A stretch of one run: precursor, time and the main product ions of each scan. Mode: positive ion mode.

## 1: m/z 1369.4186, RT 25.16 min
dominant	343.1598, 355.1998, 372.0129, 429.2647, 430.1696, 431.0443, 445.1354, 683.0054, 829.3510, 1262.4200, 1278.9595, 1282.2152, 1289.3799, 1297.1664, 1310.3350, 1314.8447, 1320.3929, 1350.7369, 1358.6469
intermediate	298.0719, 324.9778, 341.0816, 415.3156, 446.4026, 504.3901, 741.1796, 806.3433, 954.7778, 1072.2378, 1073.1216, 1074.2076, 1156.0531, 1281.3767, 1310.9939, 1336.0770, 1340.6437

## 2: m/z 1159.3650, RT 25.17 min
dominant	237.0799
intermediate	238.0802, 239.0777
minor	91.0279, 131.1438, 173.2120, 201.8990, 223.0636, 311.0996, 382.6855, 404.0479, 464.4409, 475.7957, 612.9298, 857.5453, 1022.5720

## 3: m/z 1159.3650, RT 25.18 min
dominant	237.0583, 311.0428
intermediate	238.1344, 239.1456, 281.0157, 312.1226, 355.0806, 357.0858, 371.0842, 372.2225, 385.1235, 429.1019, 445.1567, 459.1563, 503.2238, 533.1201, 607.1719, 609.2399, 681.3083, 682.2996, 683.3082, 757.3070, 831.3925, 905.3528, 979.3360, 1053.4185, 1128.3976
minor	266.8210, 342.0987, 356.1994, 430.1632, 431.0185, 446.1096, 535.2383, 608.3000, 1127.2904

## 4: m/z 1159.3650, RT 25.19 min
dominant	237.0728, 311.0248, 355.1243, 429.0810
intermediate	238.0866, 281.1060, 356.0518, 370.9538, 371.9505, 385.1446, 430.0830, 445.1048, 459.1284, 460.1407, 607.8818, 681.2883, 682.2232, 756.2629, 829.3108, 830.1866, 904.3192, 978.2747, 1052.3658
minor	294.9984, 312.2012, 341.0858, 369.0717, 503.2493, 533.1556, 534.1786, 606.7118, 755.1192, 903.5382, 977.5242, 1126.3606, 1127.3129

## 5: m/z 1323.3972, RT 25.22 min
dominant	237.0798
intermediate	223.0636, 238.0813
minor	111.1149, 136.0699, 193.1125, 207.0699, 311.1058, 335.6994, 528.8593, 545.3708, 581.1717, 673.7890, 719.1518, 1209.4088, 1293.7930

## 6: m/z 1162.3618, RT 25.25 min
dominant	237.1674, 238.0898, 239.1492, 311.1226
intermediate	282.1075, 312.1231, 343.2504, 355.0718, 356.1766, 357.0649, 372.1840, 373.1170, 387.4002, 429.9572, 431.0055, 445.0417, 447.1827, 461.2288, 462.1916, 608.4318, 609.2706, 681.8260, 683.5490, 685.2564, 757.2153, 758.5880, 759.3531, 831.5654, 833.3705, 905.2880, 979.4275, 980.5735, 981.3202, 1055.4360, 1115.7166, 1130.3413

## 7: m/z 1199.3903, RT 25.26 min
dominant	1152.9041, 1182.8101
intermediate	623.6191, 830.0291, 868.0751, 1050.8147, 1052.8418, 1139.2964, 1143.5135, 1147.4084, 1148.7101, 1149.8982, 1151.9470, 1157.6825, 1162.7389, 1171.5625, 1172.4720, 1177.2512, 1181.6339
minor	379.2740, 430.0696, 546.3182, 590.4563, 774.0489, 1014.9075, 1027.0168, 1098.8141, 1115.3004, 1126.0112, 1140.8896, 1150.6802, 1159.6166, 1192.2946

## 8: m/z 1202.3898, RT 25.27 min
dominant	281.1395, 783.3291, 801.1100, 828.6094, 912.4432, 946.5079, 992.9908, 1053.0226, 1142.6226, 1144.7279, 1145.4397, 1150.0229, 1150.9407, 1152.9286, 1156.0959, 1160.5822, 1164.6665, 1166.0347, 1168.5457, 1173.5431, 1183.8815, 1185.0139, 1188.3781
intermediate	251.1604, 429.1519, 531.1678, 604.4171, 755.4418, 833.6647, 1134.6205, 1143.7925, 1154.7750, 1159.6090, 1163.1576, 1171.3649, 1172.6180

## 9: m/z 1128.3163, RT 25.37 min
dominant	355.0726, 429.0686
intermediate	281.0483, 341.0695, 503.0999, 1111.2251
minor	248.9734, 251.0465, 265.1142, 267.0224, 269.1183, 284.9871, 295.0864, 299.0247, 324.9756, 327.0316, 359.0213, 369.2327, 415.1592, 577.1693, 651.2462, 1094.8247, 1095.4647, 1110.1396

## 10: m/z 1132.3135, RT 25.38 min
dominant	355.0558, 356.0587, 357.0497, 429.1219, 430.0745, 431.0753, 505.1862, 1115.4247
intermediate	267.0690, 268.9766, 281.1385, 282.0677, 283.0873, 341.0000, 342.0500, 343.0900, 358.0464, 359.0887, 432.0696, 433.0909, 504.1282, 506.1370, 1114.6469
minor	268.0297, 284.0835, 298.9998, 325.0224, 327.1659, 343.9849, 417.0521, 503.1445, 507.1583, 577.1928, 579.1758, 1099.1754, 1113.6686

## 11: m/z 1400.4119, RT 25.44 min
dominant	237.0797, 238.0798
intermediate	239.0773
minor	111.9517, 174.9997, 207.0682, 223.0624, 464.3476, 506.9491, 554.7341, 610.2215, 1045.1389, 1102.3947, 1124.3425, 1309.9966, 1360.6025

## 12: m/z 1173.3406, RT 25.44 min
dominant	1132.8876, 1138.2876, 1157.5201
intermediate	951.0778, 1113.7372

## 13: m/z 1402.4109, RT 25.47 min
dominant	237.0794, 238.0800, 239.0762
intermediate	96.9863, 223.0554, 223.8480, 319.7195, 367.7747, 370.3810, 410.3226, 530.8090, 674.9526, 731.2352, 781.7135, 915.9812, 1105.7625, 1108.4813, 1186.9532, 1236.0275, 1261.1299, 1319.8022

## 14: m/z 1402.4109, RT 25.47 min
dominant	1353.2595
intermediate	1351.7549
minor	1057.5646, 1128.7650, 1129.5027, 1130.4852, 1131.4106, 1354.0635

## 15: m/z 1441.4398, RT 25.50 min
dominant	355.0390, 428.9658, 445.3073, 476.3928, 744.0731, 982.6765, 1057.1548, 1190.9854, 1279.9991, 1350.6045, 1351.2535, 1353.2793, 1354.1914, 1355.1484, 1380.5228, 1383.8746, 1384.5253, 1391.0585, 1398.9464, 1406.3888
intermediate	504.4612, 564.4429, 593.6271, 753.4757, 1088.8048, 1093.1433, 1099.0449, 1265.0941, 1383.0211

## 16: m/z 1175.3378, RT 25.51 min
dominant	1126.3318
intermediate	719.5089, 729.6813, 830.3124, 1012.8864, 1087.1918, 1115.1892, 1124.4515, 1131.7843, 1147.7225, 1157.6868
minor	237.0814, 264.9713, 355.2445, 356.1758, 416.0406, 460.2614, 609.1455, 682.3146, 819.1848, 863.7740, 878.0390, 904.0706, 920.7361, 953.2907, 1005.6189, 1011.9519, 1039.2032, 1103.2644, 1127.6125, 1130.9528, 1134.4844, 1135.8065, 1138.7113, 1146.8461, 1167.5530

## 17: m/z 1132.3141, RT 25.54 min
dominant	341.1386, 355.1557, 356.0996, 357.1427, 429.1517, 430.2388, 431.1045, 432.1373, 505.1373, 1114.7998
intermediate	267.0055, 281.1392, 283.0721, 284.0681, 285.0662, 295.1904, 341.9921, 343.1387, 358.2036, 359.1665, 415.6711, 433.2119, 504.1606, 507.0162, 1099.2347, 1115.4363
minor	249.0620, 251.0747, 268.0971, 269.0348, 282.0343, 307.9265, 359.9785, 506.3131, 579.1050, 581.1249

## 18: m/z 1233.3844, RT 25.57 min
dominant	281.0782, 311.1550, 312.0444, 313.2083, 341.0462, 355.0663, 357.0801, 371.1832, 385.2080, 386.1186, 429.0831, 430.0543, 607.1774, 609.2657, 682.4256, 831.4368, 905.3507, 978.6522, 979.4737, 1053.3312, 1127.2961, 1201.4366, 1202.3545
intermediate	269.0716, 356.1424, 359.1757, 372.2414, 431.0121, 445.1565, 459.2342, 504.1648, 608.2805, 681.3536, 830.3564, 977.3048, 1146.0427

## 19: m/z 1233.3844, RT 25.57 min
dominant	281.1611, 311.1997, 312.0723, 341.1472, 342.0467, 355.1835, 356.1792, 371.1724, 385.0405, 429.0455, 430.1599, 445.2123, 533.2166, 534.1778, 607.2631, 608.2786, 681.2078, 682.3856, 755.3858, 756.2902, 903.2239, 977.3046, 978.3399, 1052.4523, 1126.4788, 1201.4735
intermediate	369.1869, 372.0045, 386.2109, 459.2176, 503.1655, 829.3834, 830.3172, 904.3144, 1200.4677, 1219.6154

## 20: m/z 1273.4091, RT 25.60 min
dominant	634.4062, 647.5815, 699.9394, 775.8337, 860.4409, 940.0093, 1070.8170, 1088.9452, 1184.0841, 1187.1620, 1189.2018, 1196.7321, 1200.7505, 1211.3682, 1214.2405, 1216.2117, 1236.9755, 1257.1055, 1264.7357, 1269.6442
intermediate	431.4922, 537.5363, 961.6952, 1127.4695, 1153.9486, 1192.7892, 1196.1168, 1208.9598, 1228.0026, 1232.0844, 1232.8468, 1238.1654, 1243.2106
minor	694.7828

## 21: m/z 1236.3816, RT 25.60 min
dominant	237.0801, 238.0809, 239.0766
intermediate	223.0620
minor	91.0911, 98.1372, 103.1100, 124.9015, 149.0454, 163.0617, 207.0691, 225.0427, 299.7043, 395.1719, 439.6789, 498.8730, 598.5939, 599.1069, 606.9162, 631.8829, 768.2517, 776.7888, 862.2356, 884.4990, 1063.8779

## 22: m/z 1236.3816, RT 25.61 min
dominant	311.0873, 313.1437, 341.0374, 355.1849, 356.2070, 357.1505, 373.1758, 445.2207, 521.1852, 758.5354, 1055.3899, 1204.3906, 1217.6752
intermediate	281.0538, 312.1197, 358.0731, 370.9526, 372.2853, 386.1636, 429.0681, 430.1987, 431.0764, 461.2220, 608.4257, 683.2167, 685.3224, 831.7791, 905.0157, 907.3459, 939.9647, 980.6123, 981.4841, 1054.0889, 1128.5150, 1129.4375, 1175.8210

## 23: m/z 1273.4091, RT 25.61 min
dominant	824.6918, 1065.1487, 1141.9786, 1216.0203, 1224.0802, 1226.1545, 1230.7549, 1254.5714, 1256.0101, 1256.6696
intermediate	572.4362, 607.4486, 614.4898, 633.4393, 663.2745, 690.7872, 729.8431, 937.9202, 1124.9395, 1156.0220, 1184.0746, 1185.4841, 1186.2375, 1212.4850, 1214.9421, 1223.0240, 1225.0590, 1227.2092, 1235.6796, 1236.2961, 1238.1097, 1244.9312, 1253.2263, 1255.2551, 1260.3773, 1269.5488

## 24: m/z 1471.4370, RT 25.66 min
dominant	237.0798
intermediate	223.0640, 238.0805
minor	149.0453, 163.0617, 184.8824, 207.0340, 207.0696, 221.0855, 224.0633, 239.0776, 281.0521, 289.8140, 311.0978, 333.0052, 447.0208, 469.9771, 497.8433, 595.0065, 649.2764, 665.3234, 893.6730, 1247.0427

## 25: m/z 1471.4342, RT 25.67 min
dominant	237.0798
intermediate	223.0656, 238.0799
minor	134.1479, 187.1704, 207.0690, 311.0963, 477.2254, 642.6334, 796.5561, 1010.4522, 1115.7300

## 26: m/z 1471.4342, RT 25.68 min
dominant	1421.4325, 1422.2886
intermediate	1420.4691
minor	830.2346, 978.3402, 1051.4346, 1052.3638, 1125.1960, 1126.2416, 1199.3875, 1200.2805, 1407.3894, 1408.3433

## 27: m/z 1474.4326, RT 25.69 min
dominant	1424.6107, 1425.4261
intermediate	1423.6735
minor	1054.3942, 1127.3763, 1128.3873, 1129.2925, 1200.5044, 1201.4210, 1202.5201, 1203.4039, 1409.8583, 1410.8040, 1411.4242, 1422.3806

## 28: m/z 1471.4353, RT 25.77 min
dominant	237.0800
intermediate	223.0640, 238.0807, 239.0778
minor	141.1143, 155.0262, 185.8501, 207.0338, 271.0222, 320.9300, 351.2662, 370.8982, 380.0674, 616.7787, 898.0988, 1130.6996, 1361.2954, 1450.1713, 1465.1143

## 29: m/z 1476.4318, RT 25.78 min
dominant	237.0797, 238.0814, 239.0751, 1127.9991, 1333.9241
intermediate	93.1013, 160.0931, 273.2989, 350.1503, 365.2633, 399.6987, 405.0677, 474.0211, 478.5762, 513.5688, 519.3154, 796.3671, 919.7054, 1133.6238, 1199.8761, 1365.3335, 1459.3118

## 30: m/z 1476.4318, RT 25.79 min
dominant	1426.6534, 1427.4260
intermediate	1425.6495
minor	684.2408, 1055.4055, 1128.3784, 1129.2072, 1131.4666, 1203.2122, 1204.3027, 1205.4382, 1413.2622, 1424.8041, 1428.1821

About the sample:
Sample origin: Homo sapiens
Acquired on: LTQ Velos ETD
Method: lipidomics LC-MS/MS positive mode
Clinical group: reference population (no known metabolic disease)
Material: cerebrospinal fluid
Data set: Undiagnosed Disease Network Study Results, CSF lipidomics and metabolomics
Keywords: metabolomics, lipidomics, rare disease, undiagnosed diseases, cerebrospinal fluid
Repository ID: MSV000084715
